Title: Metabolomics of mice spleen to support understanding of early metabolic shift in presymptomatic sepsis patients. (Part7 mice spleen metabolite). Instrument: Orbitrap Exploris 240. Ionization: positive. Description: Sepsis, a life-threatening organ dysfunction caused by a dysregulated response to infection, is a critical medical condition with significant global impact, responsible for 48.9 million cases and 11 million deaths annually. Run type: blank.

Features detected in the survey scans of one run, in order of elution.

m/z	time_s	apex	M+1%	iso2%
277.881	359	2.1e4	-	-
145.954	359	2.1e4	-	-
165.112	360	1.1e5	-	-
671.389	360	7.0e4	-	-
253.163	360	3.0e4	-	-
133.086	361	3.9e5	-	-
261.131	361	1.2e5	-	-
177.112	361	1.0e5	-	-
124.039	361	3.6e4	-	-
253.216	361	2.5e4	-	-
577.708	361	2.1e4	-	-
186.112	361	6.9e4	-	-
114.066	361	6.8e4	-	-
195.113	361	5.7e4	-	-
266.175	361	2.6e4	-	-
281.247	361	2.1e4	-	-
146.974	361	1.9e4	-	-
394.831	362	2.1e4	-	-
269.197	363	5.7e4	-	-
170.081	363	2.4e4	-	-
313.186	363	4.0e5	16	-
330.212	363	1.6e5	-	-
208.133	363	1.2e5	-	-
431.777	363	3.9e4	-	-
164.093	363	3.3e4	-	-
174.112	363	2.3e4	-	-
271.227	363	2.2e4	-	-
149.985	363	2.1e4	-	-
347.145	364	1.4e5	-	-
98.060	364	3.2e4	-	-
235.111	365	2.8e4	-	-
168.138	365	5.7e4	-	-
257.211	365	2.2e4	-	-
328.160	366	1.3e5	-	-
188.129	366	2.8e4	-	-
266.873	366	2.4e4	-	-
168.066	366	2.1e4	-	-
388.254	367	3.0e5	-	-
135.102	367	2.9e5	-	-
240.144	367	3.8e4	-	-
172.097	367	2.5e4	-	-
139.965	367	2.4e4	-	-
364.834	367	2.4e4	-	-
94.065	367	2.1e4	-	-
76.076	367	2.0e4	-	-
113.096	368	3.6e5	9	-
158.118	368	3.0e5	10	-
117.091	368	2.0e5	-	-
157.083	368	2.0e5	-	-
203.139	368	1.8e5	-	-
203.091	368	9.3e4	-	-
241.095	368	8.1e4	-	-
152.128	368	6.6e4	-	-
125.107	368	6.1e4	-	-
219.123	368	6.1e4	-	-
464.723	368	5.0e4	-	-
286.186	368	3.2e4	-	-
237.133	368	2.7e4	-	-
172.141	368	2.6e4	-	-
139.050	368	2.5e4	-	-
85.028	368	2.3e4	-	-
115.075	368	1.7e5	-	-
177.112	368	1.5e5	-	-
161.117	368	4.7e4	-	-
233.102	369	3.4e4	-	-
244.154	369	2.6e4	-	-
177.993	369	2.1e4	-	-
297.154	370	3.2e5	-	-
282.170	370	1.9e5	-	-
227.089	370	5.0e4	-	-
185.081	370	3.6e4	-	-
215.032	370	3.6e4	-	-
259.115	370	2.8e4	-	-
145.086	370	2.8e4	-	-
370.295	370	2.6e4	-	-
179.128	370	1.5e5	-	-
184.144	370	1.1e5	-	-
201.110	370	4.8e4	-	-
139.123	370	3.6e4	-	-
119.070	370	2.8e4	-	-
114.063	370	2.4e4	-	-
151.061	370	2.3e4	-	-
281.247	370	2.1e4	-	-
216.086	371	4.5e4	-	-
123.117	371	2.7e4	-	-
177.076	372	1.2e5	-	-
129.091	372	2.9e4	-	-
182.118	372	2.4e4	-	-
151.985	372	2.4e4	-	-
156.152	372	6.3e4	-	-
160.133	372	6.3e4	-	-
181.086	372	2.5e4	-	-
112.076	372	2.4e4	-	-
100.932	372	2.4e4	-	-
305.179	372	2.0e4	-	-
138.128	372	2.0e4	-	-
143.082	372	1.9e4	-	-
171.115	373	1.3e5	-	-
173.081	373	6.6e4	-	-
569.813	373	5.2e4	-	-
162.128	373	3.3e4	-	-
143.064	373	3.2e4	-	-
374.238	374	2.5e5	21	-
357.212	374	1.6e5	-	-
190.107	374	4.5e4	-	-
99.055	374	2.8e4	-	-
182.009	374	2.5e4	-	-
184.097	374	2.1e4	-	-
432.280	374	1.9e5	-	-
496.733	374	6.7e4	-	-
67.054	374	4.3e4	-	-
185.128	374	4.1e4	-	-
104.107	374	2.3e4	-	-
184.133	374	2.0e4	-	-
264.159	375	3.6e4	-	-
76.076	375	2.1e4	-	-
372.186	376	3.1e5	-	-
187.144	376	1.7e5	-	-
700.404	376	7.2e4	-	-
197.079	376	2.9e4	-	-
224.114	376	2.2e4	-	-
170.117	377	1.1e5	-	-
95.049	377	4.2e4	-	-
233.102	377	3.7e4	-	-
214.107	377	2.9e4	-	-
273.094	377	2.8e4	-	-
142.165	377	2.3e4	-	-
209.138	377	3.4e5	-	-
481.817	377	3.7e4	-	-
232.169	377	3.5e4	-	-
322.879	377	2.4e4	-	-
89.079	377	2.3e4	-	-
757.754	378	8.4e4	-	-
248.149	378	5.5e4	-	-
632.309	378	2.7e4	-	-
197.066	378	2.4e4	-	-
271.227	378	2.2e4	-	-
330.212	379	2.0e5	-	-
341.181	379	1.2e5	-	-
231.170	379	8.8e4	-	-
263.149	379	4.4e4	-	-
183.050	379	2.7e4	-	-
177.993	379	2.3e4	-	-
227.175	379	3.5e5	13	-
159.113	379	5.0e4	-	-
169.086	380	3.0e5	-	-
659.613	380	2.5e5	-	-
659.363	380	1.8e5	118	-
199.144	380	1.5e5	-	-
204.123	380	1.2e5	-	-
284.170	380	1.1e5	-	-
266.147	380	1.1e5	-	-
109.065	380	9.5e4	-	-
152.020	380	9.2e4	-	-
267.144	380	9.2e4	-	-
476.307	380	8.6e4	-	-
218.139	380	6.2e4	-	-
244.165	380	5.0e4	-	-
163.123	380	2.5e4	-	-
532.711	380	2.4e4	-	-
204.089	380	2.0e4	-	-
879.147	381	6.1e4	-	-
103.075	381	5.4e4	-	-
269.211	381	2.4e4	-	-
279.159	381	2.0e4	-	-
418.265	382	2.7e5	19	-
239.137	382	2.6e5	-	-
681.372	382	1.8e5	-	-
172.133	382	1.7e5	-	-
681.120	382	1.4e5	69	-
112.112	382	5.8e4	-	-
401.238	382	4.3e4	-	-
140.107	382	3.8e4	-	-
255.111	382	2.9e4	-	-
137.060	382	2.5e4	-	-
342.170	382	5.1e4	-	-
205.047	382	2.2e4	-	-
225.110	383	1.1e5	-	-
287.081	383	8.1e4	-	-
163.039	383	2.7e4	-	-
151.061	383	2.1e4	-	-
416.213	384	2.8e5	-	-
283.213	384	1.2e5	-	-
181.086	384	6.0e4	-	-
216.123	384	5.4e4	-	-
157.134	384	3.0e4	-	-
326.269	384	2.8e4	-	-
125.071	384	2.4e4	-	-
203.128	384	2.1e4	-	-
102.091	384	1.3e5	-	-
197.128	384	7.5e4	-	-
737.047	384	4.0e4	-	-
278.233	385	1.6e5	-	-
720.889	385	1.3e5	49	-
720.638	385	1.1e5	124	-
237.133	385	4.5e4	-	-
448.275	385	3.4e4	-	-
211.144	386	1.1e5	-	-
246.206	386	5.0e4	-	-
617.885	386	1.1e5	-	-
207.099	386	6.1e4	-	-
298.186	386	3.3e4	-	-
154.086	386	2.5e4	-	-
322.879	386	2.3e4	-	-
279.134	387	1.5e5	-	-
374.239	387	1.5e5	-	-
129.055	387	9.3e4	-	-
145.086	387	4.1e4	-	-
185.081	387	3.1e4	-	-
462.291	388	1.1e5	-	-
179.128	388	7.8e4	-	-
292.175	388	6.7e4	-	-
270.191	388	6.1e4	-	-
122.060	388	4.3e4	-	-
499.828	388	2.6e4	-	-
129.102	388	2.5e4	-	-
470.811	388	2.4e4	-	-
163.075	388	2.4e4	-	-
149.985	388	2.1e4	-	-
156.102	389	2.2e5	-	-
298.097	389	1.1e5	-	-
174.112	389	8.2e4	-	-
795.446	389	6.2e4	-	-
100.039	389	2.5e4	-	-
164.128	389	2.4e4	-	-
200.184	389	2.3e4	-	-
158.081	389	2.3e4	-	-
143.082	389	2.3e4	-	-
136.954	389	2.1e4	-	-
328.197	389	2.1e5	-	-
460.239	389	1.8e5	-	-
222.149	389	1.4e5	-	-
148.973	389	4.0e4	-	-
184.097	389	2.6e4	-	-
158.118	390	1.6e5	-	-
180.100	390	8.5e4	-	-
212.126	390	3.5e4	-	-
141.031	390	2.9e4	-	-
139.050	390	2.5e4	-	-
257.211	390	2.3e4	-	-
635.959	391	1.3e5	-	-
218.139	391	7.5e4	-	-
600.698	391	2.6e4	-	-
381.800	391	2.2e4	-	-
191.128	391	7.8e4	-	-
209.165	391	4.5e4	-	-
191.154	391	3.6e4	-	-
665.290	391	3.6e4	-	-
167.071	391	3.1e4	-	-
202.107	391	2.4e4	-	-
314.217	392	1.6e5	-	-
297.191	392	1.5e5	-	-
114.128	392	5.8e4	-	-
185.081	392	3.4e4	-	-
290.160	392	2.6e4	-	-
99.044	393	1.4e5	-	-
771.169	393	9.9e4	-	-
770.918	393	9.4e4	-	-
689.359	393	8.0e4	-	-
157.086	393	7.8e4	-	-
257.100	393	4.8e4	-	-
771.420	393	3.3e4	-	-
241.105	393	3.2e4	-	-
152.100	393	2.4e4	-	-
69.033	393	2.3e4	-	-
195.088	393	2.1e5	-	-
418.265	393	1.8e5	-	-
213.073	393	9.9e4	-	-
506.317	393	5.9e4	-	-
190.159	393	4.3e4	-	-
355.288	393	2.6e4	-	-
239.089	393	2.3e4	-	-
504.265	394	1.6e5	-	-
517.306	394	7.8e4	-	-
197.081	394	6.3e4	-	-
168.138	394	4.0e4	-	-
342.212	394	3.9e4	-	-
172.141	394	2.7e4	-	-
230.890	394	2.7e4	-	-
202.144	394	2.3e4	-	-
227.089	394	2.3e4	-	-
420.319	394	2.2e4	-	-
223.154	395	2.4e5	-	-
415.254	395	7.8e4	-	-
170.154	395	3.1e4	-	-
147.102	395	2.9e4	-	-
467.801	395	2.6e4	-	-
172.097	395	2.3e4	-	-
151.985	395	2.3e4	-	-
203.128	395	2.1e4	-	-
300.290	395	2.9e4	-	-
112.076	395	2.7e4	-	-
138.055	395	2.3e4	-	-
178.123	395	2.1e4	-	-
372.223	396	2.5e5	-	-
177.091	396	9.5e4	-	-
155.118	396	4.8e4	-	-
122.974	396	3.0e4	-	-
484.828	396	2.7e4	-	-
271.115	396	2.5e4	-	-
94.065	396	2.4e4	-	-
182.154	396	2.2e4	-	-
490.286	397	3.8e5	25	-
225.160	397	2.7e5	-	-
312.165	397	7.5e4	-	-
230.175	397	7.4e4	-	-
188.143	397	3.1e4	-	-
267.121	397	2.9e4	-	-
168.123	397	2.0e4	-	-
363.249	397	1.1e5	-	-
209.078	397	6.4e4	-	-
245.137	397	4.8e4	-	-
137.060	397	2.4e4	-	-
200.184	397	2.1e4	-	-
187.096	398	2.2e5	-	-
462.291	398	1.3e5	-	-
314.175	398	1.3e5	-	-
111.080	398	1.2e5	-	-
548.291	398	1.0e5	-	-
168.066	398	5.0e4	-	-
230.139	398	2.7e4	-	-
177.993	398	2.6e4	-	-
334.222	399	3.4e5	24	-
262.165	399	3.0e5	-	-
358.244	399	1.3e5	-	-
136.076	399	6.7e4	-	-
200.165	399	3.6e4	-	-
237.221	399	2.8e4	-	-
255.157	399	2.8e4	-	-
257.211	399	2.1e4	-	-
212.118	400	1.5e5	-	-
201.196	400	1.2e5	-	-
663.330	400	9.5e4	58	-
284.147	400	6.3e4	-	-
152.071	400	3.9e4	-	-
205.047	400	2.7e4	-	-
271.227	400	2.2e4	-	-
160.133	400	1.6e5	-	-
350.254	400	1.2e5	-	-
142.123	400	1.1e5	-	-
162.055	400	3.3e4	-	-
176.143	400	2.3e4	-	-
198.160	401	2.8e5	-	-
534.312	401	2.6e5	-	-
253.116	401	1.4e5	-	-
186.112	401	1.3e5	-	-
213.160	401	9.2e4	-	-
814.181	401	8.4e4	-	-
244.154	401	7.7e4	-	-
231.134	401	7.2e4	-	-
718.115	401	6.4e4	-	-
189.112	401	5.7e4	-	-
140.107	401	3.9e4	-	-
386.239	401	3.5e4	-	-
281.247	401	2.2e4	-	-
416.249	402	2.7e5	-	-
199.126	402	1.7e5	-	-
813.930	402	1.0e5	-	-
762.673	402	5.0e4	-	-
267.180	402	3.5e5	12	-
165.091	402	2.1e5	-	-
506.317	402	1.3e5	-	-
284.207	402	5.5e4	-	-
110.060	402	2.8e4	-	-
181.116	402	2.7e4	-	-
148.039	403	1.1e5	-	-
356.192	403	8.9e4	-	-
149.117	403	7.5e4	-	-
229.106	403	5.6e4	-	-
170.021	403	5.4e4	-	-
85.028	403	3.5e4	-	-
365.105	403	2.9e4	-	-
143.107	404	2.1e5	-	-
73.065	404	2.0e5	-	-
129.091	404	1.2e5	-	-
601.016	404	1.0e5	-	-
248.113	404	6.0e4	-	-
253.068	404	5.8e4	-	-
168.110	404	4.5e4	-	-
177.091	404	3.9e4	-	-
317.121	404	3.5e4	-	-
285.094	404	2.9e4	-	-
187.144	404	2.7e4	-	-
111.117	404	2.4e4	-	-
306.191	404	3.8e5	-	-
578.338	404	1.9e5	-	-
194.025	404	1.2e5	-	-
227.022	404	8.3e4	-	-
240.181	404	6.6e4	-	-
237.110	404	3.4e4	-	-
165.112	404	3.0e4	-	-
123.117	405	3.3e5	-	-
209.115	405	2.9e5	-	-
107.086	405	2.4e5	-	-
115.037	405	9.8e4	-	-
271.115	405	9.3e4	-	-
169.133	405	4.4e4	-	-
280.139	405	3.7e4	-	-
231.086	405	2.7e4	-	-
160.097	405	2.2e4	-	-
